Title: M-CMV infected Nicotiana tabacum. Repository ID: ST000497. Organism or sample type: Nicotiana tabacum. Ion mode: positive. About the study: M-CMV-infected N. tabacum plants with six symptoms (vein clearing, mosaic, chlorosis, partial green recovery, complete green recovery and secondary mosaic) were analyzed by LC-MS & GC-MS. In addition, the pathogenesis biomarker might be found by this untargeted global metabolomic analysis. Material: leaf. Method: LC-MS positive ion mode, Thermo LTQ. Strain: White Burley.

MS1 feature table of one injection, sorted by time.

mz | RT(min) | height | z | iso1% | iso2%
758.4 | 5.99 | 9.6e3 | - | - | -
937.0 | 5.99 | 9.5e3 | - | - | -
216.6 | 5.99 | 9.0e3 | - | - | -
690.9 | 5.99 | 8.5e3 | - | - | -
774.8 | 6.00 | 4.8e4 | - | - | -
775.7 | 6.00 | 3.8e4 | 1 | 77 | 26
691.6 | 6.00 | 1.0e4 | - | - | -
310.4 | 6.01 | 1.9e4 | - | - | -
407.5 | 6.01 | 1.5e4 | - | - | -
812.5 | 6.01 | 1.3e4 | - | - | -
871.1 | 6.02 | 2.4e4 | - | - | -
393.5 | 6.02 | 2.2e4 | 1 | 40 | -
371.3 | 6.02 | 2.1e4 | 1 | 37 | -
769.4 | 6.02 | 9.8e3 | - | - | -
688.6 | 6.02 | 9.1e3 | - | - | -
721.0 | 6.02 | 8.7e3 | - | - | -
591.6 | 6.03 | 5.3e4 | 1 | 28 | -
696.7 | 6.03 | 5.0e4 | 1 | 38 | 20
610.5 | 6.03 | 2.2e4 | - | - | -
845.8 | 6.03 | 1.3e4 | - | - | -
628.8 | 6.03 | 9.1e3 | - | - | -
713.8 | 6.03 | 4.9e4 | - | - | -
659.2 | 6.03 | 3.5e4 | - | - | -
660.2 | 6.03 | 2.6e4 | - | - | -
721.9 | 6.03 | 1.5e4 | - | - | -
932.4 | 6.03 | 1.4e4 | - | - | -
771.9 | 6.03 | 1.3e4 | - | - | -
935.6 | 6.03 | 1.2e4 | - | - | -
752.7 | 6.03 | 1.1e4 | - | - | -
764.2 | 6.03 | 1.1e4 | - | - | -
444.5 | 6.03 | 1.0e4 | - | - | -
449.2 | 6.04 | 4.0e4 | - | - | -
658.3 | 6.04 | 3.4e4 | - | - | -
609.5 | 6.04 | 2.2e4 | - | - | -
816.8 | 6.04 | 1.9e4 | - | - | -
517.1 | 6.04 | 1.7e4 | - | - | -
873.8 | 6.04 | 1.6e4 | 1 | 63 | -
881.8 | 6.04 | 1.5e4 | - | - | -
851.4 | 6.04 | 1.3e4 | - | - | -
286.9 | 6.04 | 1.2e4 | - | - | -
579.0 | 6.04 | 1.1e4 | - | - | -
583.3 | 6.04 | 1.1e4 | - | - | -
761.8 | 6.04 | 1.0e4 | - | - | -
859.6 | 6.04 | 1.0e4 | - | - | -
580.3 | 6.04 | 9.8e3 | - | - | -
807.4 | 6.04 | 9.6e3 | - | - | -
455.1 | 6.04 | 9.1e3 | - | - | -
804.3 | 6.05 | 3.0e4 | - | - | -
443.5 | 6.05 | 1.7e4 | - | - | -
787.9 | 6.05 | 1.5e4 | 1 | 71 | -
628.4 | 6.05 | 1.5e4 | - | - | -
820.8 | 6.05 | 1.3e4 | - | - | -
933.8 | 6.05 | 1.2e4 | - | - | -
946.7 | 6.05 | 1.2e4 | 1 | 90 | -
891.8 | 6.05 | 1.2e4 | - | - | -
842.9 | 6.05 | 1.2e4 | - | - | -
633.9 | 6.06 | 1.9e4 | - | - | -
977.9 | 6.06 | 1.4e4 | 1 | 63 | -
977.0 | 6.06 | 1.1e4 | - | - | -
898.9 | 6.06 | 1.1e4 | - | - | -
822.8 | 6.06 | 1.1e4 | - | - | -
965.8 | 6.06 | 9.5e3 | - | - | -
638.5 | 6.06 | 9.1e3 | - | - | -
834.6 | 6.06 | 1.7e4 | - | - | -
819.9 | 6.06 | 1.5e4 | - | - | -
207.2 | 6.06 | 1.3e4 | - | - | -
893.6 | 6.06 | 1.3e4 | - | - | -
271.4 | 6.06 | 1.3e4 | - | - | -
302.3 | 6.06 | 1.3e4 | - | - | -
721.7 | 6.06 | 1.2e4 | - | - | -
878.1 | 6.06 | 1.1e4 | - | - | -
765.6 | 6.06 | 1.1e4 | - | - | -
953.7 | 6.06 | 1.1e4 | - | - | -
105.0 | 6.06 | 1.1e4 | - | - | -
940.1 | 6.06 | 1.0e4 | - | - | -
124.0 | 6.06 | 1.0e4 | - | - | -
837.7 | 6.06 | 9.5e3 | - | - | -
173.1 | 6.06 | 9.5e3 | - | - | -
931.3 | 6.06 | 9.3e3 | - | - | -
970.9 | 6.06 | 9.0e3 | - | - | -
239.1 | 6.06 | 8.9e3 | - | - | -
216.3 | 6.06 | 8.8e3 | - | - | -
895.7 | 6.06 | 8.6e3 | - | - | -
183.1 | 6.06 | 8.5e3 | - | - | -
601.8 | 6.06 | 8.5e3 | - | - | -
746.1 | 6.06 | 8.5e3 | - | - | -
705.9 | 6.07 | 2.4e4 | 1 | 47 | -
817.5 | 6.07 | 2.1e4 | 1 | 52 | -
883.2 | 6.07 | 2.1e4 | 1 | 54 | -
462.3 | 6.07 | 1.7e4 | - | - | -
920.0 | 6.07 | 1.6e4 | - | - | -
639.8 | 6.07 | 1.6e4 | - | - | -
358.6 | 6.07 | 1.3e4 | - | - | -
157.1 | 6.07 | 1.3e4 | - | - | -
915.0 | 6.07 | 1.3e4 | - | - | -
929.9 | 6.07 | 1.2e4 | - | - | -
831.9 | 6.07 | 1.2e4 | - | - | -
129.0 | 6.07 | 1.1e4 | - | - | -
955.8 | 6.07 | 1.0e4 | - | - | -
926.7 | 6.07 | 1.0e4 | - | - | -
